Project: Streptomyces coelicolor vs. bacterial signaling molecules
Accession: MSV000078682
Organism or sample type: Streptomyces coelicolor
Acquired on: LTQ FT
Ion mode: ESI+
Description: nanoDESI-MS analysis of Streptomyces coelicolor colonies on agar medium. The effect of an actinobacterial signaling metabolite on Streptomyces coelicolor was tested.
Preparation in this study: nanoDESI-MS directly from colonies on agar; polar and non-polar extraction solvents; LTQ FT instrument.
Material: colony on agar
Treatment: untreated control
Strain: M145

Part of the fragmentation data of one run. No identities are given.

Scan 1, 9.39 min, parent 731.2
# Ion m/z, I
319.3, 99.7
320.3, 13.1
401.3, 57.5
402.3, 9.4
411.3, 87.2
412.3, 17.6
519.4, 30.1
520.4, 5.7
529.4, 66.7
530.5, 15.7
611.4, 100.0
612.4, 22.1
711.5, 8.9

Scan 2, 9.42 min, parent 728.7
# Ion m/z, I
283.2, 4.5
319.2, 100.0
401.3, 68.1
409.3, 10.2
411.2, 93.6
519.3, 18.1
527.3, 9.4
529.4, 60.4
609.5, 13.4
611.4, 64.4
711.5, 8.7

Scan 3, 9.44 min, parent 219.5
# Ion m/z, I
102.1, 5.1
116.9, 14.8
117.9, 100.0
119.0, 17.4
132.9, 7.1
176.1, 19.4
201.1, 11.7
202.2, 7.0

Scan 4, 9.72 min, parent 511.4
# Ion m/z, I
392.4, 20.3
393.3, 100.0
394.3, 76.0

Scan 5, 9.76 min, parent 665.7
# Ion m/z, I
493.2, 21.3
520.3, 14.8
523.2, 100.0
524.3, 22.8
538.2, 21.1
550.3, 19.4
567.4, 19.9
590.3, 23.3
605.3, 81.4
606.3, 24.5
619.3, 50.8
620.3, 18.5
647.3, 81.7
648.3, 23.2

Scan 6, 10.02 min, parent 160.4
# Ion m/z, I
112.9, 41.6
113.9, 23.6
114.9, 14.1
115.9, 4.7
117.0, 6.9
118.0, 7.6
131.9, 100.0
133.1, 5.4
142.1, 6.0
143.0, 4.8

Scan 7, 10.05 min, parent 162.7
# Ion m/z, I
59.9, 89.9
101.9, 16.9
102.8, 100.0
121.0, 4.8
144.0, 63.1
145.1, 10.6
146.0, 4.8
152.5, 7.6
